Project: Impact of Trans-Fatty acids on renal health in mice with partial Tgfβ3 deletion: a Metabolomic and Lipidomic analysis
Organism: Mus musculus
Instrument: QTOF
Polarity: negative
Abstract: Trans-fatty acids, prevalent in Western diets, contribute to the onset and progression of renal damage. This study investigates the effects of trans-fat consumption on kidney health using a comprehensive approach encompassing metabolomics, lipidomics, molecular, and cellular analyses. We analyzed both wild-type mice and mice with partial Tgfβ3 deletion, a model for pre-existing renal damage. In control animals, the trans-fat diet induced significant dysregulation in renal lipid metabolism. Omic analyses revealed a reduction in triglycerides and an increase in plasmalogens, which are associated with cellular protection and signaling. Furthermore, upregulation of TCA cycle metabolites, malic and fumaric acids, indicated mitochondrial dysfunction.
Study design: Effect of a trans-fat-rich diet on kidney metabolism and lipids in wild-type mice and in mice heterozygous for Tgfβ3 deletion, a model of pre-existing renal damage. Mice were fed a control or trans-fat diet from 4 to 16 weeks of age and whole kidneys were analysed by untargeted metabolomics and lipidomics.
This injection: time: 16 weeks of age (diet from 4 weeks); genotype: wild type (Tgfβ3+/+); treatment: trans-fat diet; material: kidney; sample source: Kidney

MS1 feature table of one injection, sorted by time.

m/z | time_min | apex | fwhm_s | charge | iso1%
377.950 | 30.19 | 1.1e3 | 11 | - | -
880.085 | 30.21 | 1.5e3 | 304 | - | -
308.906 | 30.21 | 1.4e3 | 85 | - | -
118.897 | 30.21 | 9.8e2 | 16 | - | -
181.926 | 30.22 | 1.7e3 | 142 | - | -
439.816 | 30.22 | 1.2e3 | 53 | - | -
384.935 | 30.22 | 1.2e3 | 31 | - | -
256.934 | 30.24 | 1.7e3 | 296 | - | -
233.940 | 30.24 | 1.1e3 | 6 | - | -
341.109 | 30.26 | 1.0e3 | 36 | - | -
117.936 | 30.29 | 1.5e3 | 216 | - | -
470.838 | 30.29 | 1.1e3 | 40 | - | -
337.205 | 30.31 | 1.2e3 | 11 | - | -
84.939 | 30.32 | 1.1e3 | 30 | - | -
426.891 | 30.32 | 1.1e3 | 8 | - | -
525.773 | 30.32 | 9.9e2 | 6 | - | -
308.860 | 30.34 | 2.1e3 | 459 | - | -
956.967 | 30.34 | 1.2e3 | 534 | - | -
260.865 | 30.34 | 1.0e3 | 28 | - | -
642.961 | 30.36 | 9.7e2 | 55 | - | -
303.914 | 30.37 | 1.3e3 | 40 | - | -
390.875 | 30.37 | 1.3e3 | 171 | - | -
203.890 | 30.37 | 1.2e3 | 60 | - | -
257.922 | 30.37 | 1.2e3 | 25 | - | -
805.069 | 30.37 | 1.1e3 | 250 | - | -
606.039 | 30.41 | 2.7e3 | 303 | - | -
467.916 | 30.41 | 1.0e3 | 49 | - | -
1028.122 | 30.41 | 9.9e2 | 137 | - | -
595.966 | 30.41 | 9.7e2 | 10 | - | -
184.922 | 30.42 | 1.1e3 | 7 | - | -
94.981 | 30.42 | 1.1e3 | 8 | - | -
257.918 | 30.42 | 1.1e3 | 9 | - | -
236.947 | 30.44 | 1.1e3 | 52 | - | -
148.951 | 30.46 | 1.3e3 | 14 | - | -
56.964 | 30.46 | 1.3e3 | 35 | - | -
658.029 | 30.46 | 1.1e3 | 37 | - | -
484.822 | 30.46 | 1.0e3 | 17 | - | -
225.026 | 30.46 | 9.7e2 | 47 | - | -
275.905 | 30.47 | 1.8e3 | 648 | - | -
470.833 | 30.47 | 1.0e3 | 13 | - | -
